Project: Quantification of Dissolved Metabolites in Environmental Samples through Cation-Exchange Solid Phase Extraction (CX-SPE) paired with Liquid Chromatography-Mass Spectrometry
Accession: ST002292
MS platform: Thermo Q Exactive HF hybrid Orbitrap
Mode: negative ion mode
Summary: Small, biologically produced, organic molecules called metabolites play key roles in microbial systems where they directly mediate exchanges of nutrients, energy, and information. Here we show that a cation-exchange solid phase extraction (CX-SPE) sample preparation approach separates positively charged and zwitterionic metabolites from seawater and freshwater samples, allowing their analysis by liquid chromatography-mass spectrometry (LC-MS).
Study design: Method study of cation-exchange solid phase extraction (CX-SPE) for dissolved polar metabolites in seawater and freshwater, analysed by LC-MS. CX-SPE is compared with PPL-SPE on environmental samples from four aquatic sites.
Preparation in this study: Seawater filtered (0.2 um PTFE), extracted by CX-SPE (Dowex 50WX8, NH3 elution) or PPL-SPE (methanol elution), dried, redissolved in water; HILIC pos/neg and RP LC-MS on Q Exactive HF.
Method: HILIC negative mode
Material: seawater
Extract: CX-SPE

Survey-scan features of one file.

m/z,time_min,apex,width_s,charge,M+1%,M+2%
94.040,17.22,4.0e4,14,-,-,-
134.894,17.24,1.8e5,17,-,-,-
135.055,17.24,1.1e5,21,-,-,-
260.929,17.24,5.6e4,58,-,-,-
203.057,17.24,4.7e4,4,-,-,-
185.046,17.24,4.0e4,43,-,-,-
191.019,17.27,2.8e5,163,-,-,-
184.984,17.27,5.2e4,18,-,-,-
227.082,17.29,4.6e4,26,-,-,-
212.019,17.30,5.9e4,11,-,-,-
200.986,17.37,4.2e4,5,-,-,-
197.083,17.37,3.9e4,71,-,-,-
66.009,17.44,2.8e5,20,-,-,-
119.024,17.44,1.5e5,38,-,-,-
98.955,17.44,1.1e5,142,-,-,-
220.936,17.47,1.0e5,97,-,-,-
256.086,17.47,4.1e4,31,-,-,-
221.971,17.47,3.9e4,14,-,-,-
209.009,17.48,1.4e5,11,-,-,-
61.009,17.50,5.2e4,55,-,-,-
98.965,17.50,4.0e4,22,-,-,-
141.000,17.52,1.1e5,13,-,-,-
360.889,17.52,6.4e4,97,-,-,-
212.016,17.53,6.3e4,49,-,-,-
219.004,17.53,4.7e4,29,-,-,-
61.001,17.58,2.7e5,9,-,-,-
119.024,17.62,1.3e5,23,-,-,-
94.004,17.62,1.2e5,5,-,-,-
98.035,17.62,9.7e4,8,-,-,-
228.089,17.62,8.6e4,69,-,-,-
176.057,17.62,5.5e4,36,-,-,-
125.071,17.62,4.2e4,58,-,-,-
61.017,17.65,8.0e4,8,-,-,-
125.899,17.65,6.3e4,16,-,-,-
61.027,17.65,5.3e4,30,-,-,-
141.000,17.68,1.2e5,6,-,-,-
61.996,17.70,2.5e5,3,-,-,-
112.936,17.72,4.7e4,15,-,-,-
112.051,17.72,4.2e4,33,-,-,-
160.070,17.72,4.0e4,21,-,-,-
61.027,17.73,5.7e4,27,-,-,-
117.020,17.75,5.6e4,18,-,-,-
282.911,17.77,4.8e4,115,-,-,-
139.050,17.78,8.2e4,32,-,-,-
168.041,17.78,4.3e4,10,-,-,-
123.055,17.80,2.9e5,41,-,-,-
152.046,17.80,1.2e5,42,-,-,-
123.019,17.80,8.5e4,12,-,-,-
135.067,17.80,6.7e4,36,-,-,-
143.035,17.80,4.2e4,34,-,-,-
181.073,17.80,4.1e4,21,-,-,-
76.003,17.83,9.3e4,25,-,-,-
239.105,17.85,5.4e4,75,-,-,-
220.084,17.85,4.5e4,58,-,-,-
246.100,17.85,4.0e4,26,-,-,-
61.116,17.86,1.5e5,17,-,-,-
190.001,17.91,6.6e4,6,-,-,-
199.073,17.93,4.7e4,31,-,-,-
115.039,17.95,1.1e5,88,-,-,-
212.131,17.95,6.8e4,73,-,-,-
61.036,17.95,6.6e4,18,-,-,-
89.013,17.96,1.0e5,39,-,-,-
197.958,17.98,5.2e4,22,-,-,-
157.086,17.98,4.5e4,57,-,-,-
122.054,17.98,4.3e4,25,-,-,-
240.089,17.98,4.2e4,5,-,-,-
257.968,17.98,3.9e4,28,-,-,-
61.002,18.03,1.9e5,7,-,-,-
125.899,18.04,5.7e4,41,-,-,-
226.073,18.04,4.3e4,66,-,-,-
61.007,18.08,4.9e4,49,-,-,-
157.011,18.11,5.1e4,29,-,-,-
227.077,18.11,5.0e4,79,-,-,-
108.056,18.16,9.3e4,49,-,-,-
114.935,18.16,8.5e4,15,-,-,-
116.959,18.16,6.2e4,98,-,-,-
309.886,18.16,5.2e4,22,-,-,-
426.861,18.16,4.6e4,31,-,-,-
61.027,18.19,5.5e4,16,-,-,-
114.935,18.23,7.9e4,7,-,-,-
61.001,18.36,2.3e5,18,-,-,-
93.019,18.37,4.2e4,34,-,-,-
214.080,18.39,2.5e5,400,-,-,-
212.016,18.39,6.7e4,11,-,-,-
212.131,18.39,6.5e4,13,-,-,-
126.934,18.39,4.0e4,34,-,-,-
224.094,18.39,3.9e4,22,-,-,-
113.035,18.42,1.5e5,74,-,-,-
141.000,18.42,1.3e5,79,-,-,-
61.027,18.42,7.6e4,12,-,-,-
148.062,18.44,4.8e4,26,-,-,-
188.094,18.44,4.7e4,19,-,-,-
196.976,18.46,1.5e5,13,-,-,-
110.071,18.46,4.4e4,9,-,-,-
244.084,18.46,4.0e4,26,-,-,-
61.017,18.47,9.4e4,10,-,-,-
212.019,18.47,6.2e4,28,-,-,-
61.036,18.52,6.3e4,17,-,-,-
146.046,18.52,4.1e4,24,-,-,-
114.935,18.54,7.8e4,19,-,-,-
61.997,18.55,2.6e5,4,-,-,-
139.975,18.55,3.9e4,34,-,-,-
120.019,18.57,1.0e5,32,-,-,-
123.019,18.57,9.9e4,20,-,-,-
96.984,18.57,9.4e4,251,-,-,-
117.019,18.57,6.8e4,23,-,-,-
108.039,18.59,9.2e4,36,-,-,-
123.030,18.59,5.4e4,11,-,-,-
111.008,18.60,5.0e4,24,-,-,-
114.935,18.62,8.1e4,7,-,-,-
229.084,18.62,6.6e4,11,-,-,-
227.071,18.62,4.8e4,40,-,-,-
123.067,18.62,4.2e4,26,-,-,-
212.016,18.64,5.1e4,9,-,-,-
61.997,18.65,2.5e5,4,-,-,-
116.934,18.67,4.7e4,49,-,-,-
61.001,18.69,2.2e5,5,-,-,-
129.091,18.69,9.5e4,94,-,-,-
119.043,18.69,4.2e4,60,-,-,-
114.935,18.72,6.5e4,8,-,-,-
61.027,18.75,5.9e4,32,-,-,-
61.002,18.87,1.5e5,9,-,-,-
160.070,18.87,4.0e4,57,-,-,-
224.094,18.90,4.4e4,12,-,-,-
270.992,18.93,1.3e5,13,-,-,-
112.997,18.93,7.3e4,34,-,-,-
112.014,18.93,3.9e4,74,-,-,-
225.999,18.98,4.9e4,10,-,-,-
192.077,18.98,4.8e4,80,-,-,-
170.047,18.98,4.8e4,47,-,-,-
225.004,18.98,4.7e4,12,-,-,-
178.073,18.98,4.1e4,19,-,-,-
136.014,18.98,3.9e4,27,-,-,-
116.024,19.00,1.7e5,19,-,-,-
135.067,19.00,7.5e4,14,-,-,-
127.014,19.00,4.0e4,38,-,-,-
152.035,19.00,4.0e4,81,-,-,-
61.116,19.01,1.3e5,16,-,-,-
206.068,19.01,4.8e4,25,-,-,-
246.100,19.01,4.4e4,13,-,-,-
94.029,19.06,1.3e5,67,-,-,-
164.082,19.06,1.1e5,18,-,-,-
133.059,19.06,1.0e5,59,-,-,-
137.046,19.06,8.1e4,56,-,-,-
112.998,19.06,5.2e4,19,-,-,-
119.035,19.06,4.6e4,20,-,-,-
151.070,19.06,4.4e4,20,-,-,-
103.029,19.06,4.1e4,35,-,-,-
158.055,19.06,4.1e4,72,-,-,-
93.028,19.06,3.9e4,42,-,-,-
186.078,19.08,2.8e5,118,-,-,-
140.046,19.08,1.4e5,38,-,-,-
122.054,19.08,4.3e4,12,-,-,-
139.006,19.10,7.5e4,32,-,-,-
131.043,19.10,4.1e4,100,-,-,-
157.011,19.11,5.6e4,15,-,-,-
212.132,19.13,6.9e4,75,-,-,-
212.019,19.14,6.3e4,12,-,-,-
108.032,19.16,4.2e4,9,-,-,-
125.899,19.18,5.6e4,48,-,-,-
312.012,19.19,5.9e4,121,-,-,-
101.023,19.21,1.1e5,175,-,-,-
61.027,19.21,5.7e4,17,-,-,-
222.915,19.21,3.9e4,24,-,-,-
272.019,19.23,5.8e4,83,-,-,-
144.056,19.24,2.1e5,73,-,-,-
61.001,19.24,1.6e5,4,-,-,-
183.067,19.24,1.3e5,50,-,-,-
210.079,19.24,1.2e5,30,-,-,-
108.039,19.24,1.1e5,43,-,-,-
169.051,19.24,8.1e4,5,-,-,-
243.100,19.24,7.7e4,22,-,-,-
155.036,19.24,7.1e4,9,-,-,-
240.089,19.24,6.3e4,27,-,-,-
205.997,19.24,6.1e4,15,-,-,-
244.084,19.24,5.8e4,8,-,-,-
230.068,19.24,5.2e4,13,-,-,-
253.084,19.24,5.2e4,9,-,-,-
212.016,19.24,5.2e4,32,-,-,-
223.073,19.24,5.1e4,15,-,-,-
186.067,19.24,4.1e4,8,-,-,-
241.084,19.26,6.5e4,6,-,-,-
239.105,19.26,5.9e4,31,-,-,-
170.996,19.26,4.1e4,31,-,-,-
114.935,19.28,8.1e4,16,-,-,-
227.075,19.32,4.2e4,29,-,-,-
61.002,19.34,1.1e5,16,-,-,-
125.899,19.36,4.5e4,15,-,-,-
61.009,19.39,4.3e4,31,-,-,-
114.935,19.44,8.0e4,7,-,-,-
61.027,19.44,5.5e4,13,-,-,-
227.071,19.44,4.2e4,19,-,-,-
257.116,19.44,3.9e4,9,-,-,-
141.000,19.47,1.2e5,38,-,-,-
170.027,19.49,4.0e4,99,-,-,-
216.089,19.50,1.5e5,51,-,-,-
110.043,19.50,1.3e5,81,-,-,-
201.078,19.50,1.3e5,55,-,-,-
117.045,19.50,6.9e4,7,-,-,-
176.082,19.50,6.3e4,26,-,-,-
225.004,19.50,5.9e4,13,-,-,-
61.004,19.50,4.8e4,10,-,-,-
93.008,19.52,2.9e5,72,-,-,-
133.040,19.52,2.0e5,22,-,-,-
198.078,19.52,1.7e5,44,-,-,-
173.083,19.52,1.5e5,135,-,-,-
119.060,19.52,9.5e4,72,-,-,-
225.089,19.52,9.0e4,87,-,-,-
115.029,19.52,8.2e4,14,-,-,-
156.056,19.52,8.2e4,54,-,-,-
117.020,19.52,8.1e4,25,-,-,-
196.062,19.52,8.1e4,19,-,-,-
79.029,19.52,7.7e4,30,-,-,-
132.019,19.52,7.1e4,6,-,-,-
226.073,19.52,6.3e4,5,-,-,-
148.062,19.52,5.8e4,6,-,-,-
95.060,19.52,5.8e4,52,-,-,-
199.073,19.52,5.7e4,27,-,-,-
206.068,19.52,4.2e4,51,-,-,-
170.047,19.52,4.0e4,24,-,-,-
61.116,19.54,1.6e5,8,-,-,-
165.078,19.54,1.1e5,193,-,-,-
244.976,19.54,7.1e4,11,-,-,-
211.276,19.54,5.7e4,10,-,-,-
212.878,19.54,5.1e4,22,-,-,-
164.057,19.54,4.8e4,27,-,-,-
172.070,19.54,4.7e4,39,-,-,-
246.100,19.54,4.5e4,23,-,-,-
92.013,19.54,4.5e4,37,-,-,-
93.034,19.55,1.8e5,278,-,-,-
256.086,19.57,3.9e4,63,-,-,-
104.024,19.59,8.4e4,22,-,-,-
218.068,19.59,6.5e4,51,-,-,-
286.891,19.59,5.1e4,21,-,-,-
199.062,19.60,8.5e4,59,-,-,-
163.070,19.60,4.5e4,11,-,-,-
61.027,19.62,7.5e4,24,-,-,-
212.019,19.65,5.9e4,15,-,-,-
114.935,19.67,6.6e4,9,-,-,-
61.017,19.67,4.0e4,12,-,-,-
158.046,19.69,1.1e5,34,-,-,-
212.131,19.69,6.0e4,5,-,-,-
182.047,19.69,5.6e4,46,-,-,-
181.073,19.69,4.9e4,31,-,-,-
163.051,19.69,4.7e4,53,-,-,-
244.084,19.69,4.4e4,25,-,-,-
136.014,19.69,4.1e4,29,-,-,-
190.081,19.69,3.9e4,23,-,-,-
88.039,19.69,3.9e4,30,-,-,-
96.976,19.70,3.1e5,6,-,-,-
116.928,19.70,1.9e5,129,-,-,-
98.966,19.70,4.7e4,14,-,-,-
126.019,19.70,4.1e4,26,-,-,-
416.843,19.72,4.4e4,62,-,-,-
215.068,19.72,4.3e4,170,-,-,-
61.996,19.75,2.8e5,4,-,-,-
93.033,19.75,1.4e5,13,-,-,-
205.490,19.75,6.2e4,21,-,-,-
212.134,19.75,5.8e4,18,-,-,-
162.078,19.77,7.7e4,22,-,-,-
230.068,19.78,5.0e4,73,-,-,-
158.055,19.78,4.0e4,78,-,-,-
124.039,19.80,4.0e4,46,-,-,-
111.019,19.87,2.1e5,102,-,-,-
61.001,19.88,1.8e5,6,-,-,-
61.007,19.90,3.9e4,45,-,-,-
212.017,19.93,5.8e4,47,-,-,-
218.105,19.96,4.8e4,128,-,-,-
212.132,19.98,6.3e4,54,-,-,-
152.035,19.98,4.0e4,6,-,-,-
157.086,20.00,4.3e4,111,-,-,-
114.935,20.01,6.6e4,16,-,-,-
118.004,20.01,3.9e4,12,-,-,-
202.991,20.05,3.9e4,11,-,-,-
61.003,20.06,5.2e4,10,-,-,-
180.926,20.09,4.9e4,42,-,-,-
61.996,20.13,2.5e5,9,-,-,-
93.028,20.13,4.0e4,50,-,-,-
134.071,20.14,1.2e5,12,-,-,-
96.044,20.14,5.5e4,29,-,-,-
153.066,20.14,4.3e4,19,-,-,-
117.020,20.16,8.8e4,7,-,-,-
141.066,20.16,5.8e4,29,-,-,-
197.083,20.16,4.7e4,10,-,-,-
132.039,20.16,4.5e4,49,-,-,-
149.083,20.16,4.3e4,8,-,-,-
135.038,20.21,5.5e4,12,-,-,-
164.057,20.21,4.3e4,43,-,-,-
202.073,20.23,1.9e5,19,-,-,-
61.017,20.23,6.9e4,17,-,-,-
108.044,20.23,5.8e4,14,-,-,-
151.070,20.23,5.1e4,10,-,-,-
178.073,20.23,4.3e4,37,-,-,-
211.062,20.23,4.0e4,15,-,-,-
256.086,20.23,4.0e4,30,-,-,-
139.006,20.24,7.3e4,99,-,-,-
171.102,20.24,4.2e4,46,-,-,-
61.116,20.27,1.8e5,15,-,-,-
78.958,20.32,4.5e4,167,-,-,-
264.899,20.36,1.3e5,175,-,-,-
61.027,20.36,7.0e4,42,-,-,-
242.176,20.36,4.7e4,45,-,-,-
170.028,20.36,4.2e4,37,-,-,-
61.002,20.39,1.6e5,4,-,-,-
125.899,20.39,7.2e4,57,-,-,-
129.055,20.41,7.3e4,150,-,-,-
152.035,20.41,4.8e4,6,-,-,-
160.070,20.41,4.1e4,42,-,-,-
114.935,20.42,6.6e4,16,-,-,-
178.073,20.45,4.5e4,10,-,-,-
187.098,20.45,4.4e4,70,-,-,-
426.861,20.45,4.2e4,43,-,-,-
436.835,20.50,6.7e4,31,-,-,-
114.935,20.54,6.3e4,4,-,-,-
156.943,20.60,5.4e4,108,-,-,-
144.975,20.62,1.7e5,237,-,-,-
178.934,20.64,4.5e4,56,-,-,-
166.957,20.65,1.9e5,379,-,-,-
118.004,20.67,4.6e4,21,-,-,-
61.996,20.72,2.8e5,15,-,-,-
227.078,20.73,6.2e4,67,-,-,-
114.935,20.75,7.8e4,17,-,-,-
116.071,20.75,4.1e4,35,-,-,-
197.083,20.77,4.5e4,18,-,-,-
188.082,20.77,4.4e4,26,-,-,-
178.073,20.78,4.9e4,29,-,-,-
226.073,20.78,4.9e4,22,-,-,-
215.057,20.78,4.3e4,10,-,-,-
160.051,20.80,2.3e5,48,-,-,-
133.040,20.80,2.1e5,7,-,-,-
172.062,20.80,2.0e5,15,-,-,-
61.001,20.80,2.0e5,8,-,-,-
146.072,20.80,1.8e5,25,-,-,-
188.057,20.80,1.3e5,6,-,-,-
228.089,20.80,1.2e5,7,-,-,-
138.030,20.80,1.2e5,13,-,-,-
174.067,20.80,1.1e5,20,-,-,-
191.094,20.80,1.1e5,41,-,-,-
185.083,20.80,1.1e5,9,-,-,-
205.073,20.80,1.0e5,7,-,-,-
199.062,20.80,1.0e5,7,-,-,-
204.089,20.80,9.1e4,19,-,-,-
117.020,20.80,9.0e4,7,-,-,-
196.063,20.80,8.9e4,16,-,-,-
203.093,20.80,8.5e4,13,-,-,-
174.078,20.80,7.6e4,54,-,-,-
255.100,20.80,7.1e4,7,-,-,-
230.105,20.80,6.9e4,8,-,-,-
172.051,20.80,6.7e4,18,-,-,-
158.072,20.80,6.4e4,9,-,-,-
173.035,20.80,6.3e4,130,-,-,-
242.105,20.80,6.2e4,13,-,-,-
155.036,20.80,6.1e4,13,-,-,-
211.074,20.80,6.1e4,12,-,-,-
220.084,20.80,6.0e4,8,-,-,-
215.094,20.80,5.9e4,13,-,-,-
219.089,20.80,5.8e4,7,-,-,-
144.020,20.80,5.6e4,12,-,-,-
182.047,20.80,5.4e4,16,-,-,-
237.090,20.80,5.3e4,14,-,-,-
218.105,20.80,5.2e4,13,-,-,-
96.987,20.80,5.1e4,61,-,-,-
137.071,20.80,4.3e4,22,-,-,-
195.052,20.80,4.2e4,27,-,-,-
192.089,20.80,3.9e4,5,-,-,-
146.054,20.82,8.1e4,55,-,-,-
212.018,20.82,7.1e4,47,-,-,-
203.057,20.82,7.1e4,8,-,-,-
232.084,20.82,6.7e4,16,-,-,-
147.056,20.82,6.5e4,14,-,-,-
153.066,20.82,5.4e4,59,-,-,-
155.946,20.82,5.2e4,57,-,-,-
246.100,20.82,5.1e4,50,-,-,-
244.084,20.82,5.0e4,23,-,-,-
110.071,20.82,4.7e4,66,-,-,-
188.046,20.82,4.2e4,51,-,-,-
173.957,20.83,1.1e5,130,-,-,-
138.940,20.83,3.9e4,86,-,-,-
330.871,20.85,9.1e4,22,-,-,-
204.913,20.85,8.9e4,120,-,-,-
170.996,20.85,5.7e4,32,-,-,-
347.887,20.85,4.5e4,27,-,-,-
61.036,20.86,7.3e4,9,-,-,-
61.004,20.86,6.1e4,19,-,-,-
115.003,20.86,4.8e4,40,-,-,-
134.864,20.86,4.6e4,45,-,-,-
92.049,20.88,1.7e5,588,-,-,-
232.925,20.88,9.6e4,103,-,-,-
93.017,20.88,4.1e4,28,-,-,-
61.009,20.88,4.0e4,15,-,-,-
61.027,20.93,6.0e4,44,-,-,-
212.878,20.93,5.1e4,57,-,-,-
188.094,20.95,5.4e4,20,-,-,-
90.970,20.98,2.1e5,213,-,-,-
224.906,20.98,1.8e5,183,-,-,-
96.969,20.98,1.6e5,386,-,-,-
141.000,20.98,1.4e5,100,-,-,-
143.107,20.98,1.1e5,36,-,-,-
129.091,20.98,8.6e4,143,-,-,-
139.006,20.98,7.4e4,30,-,-,-
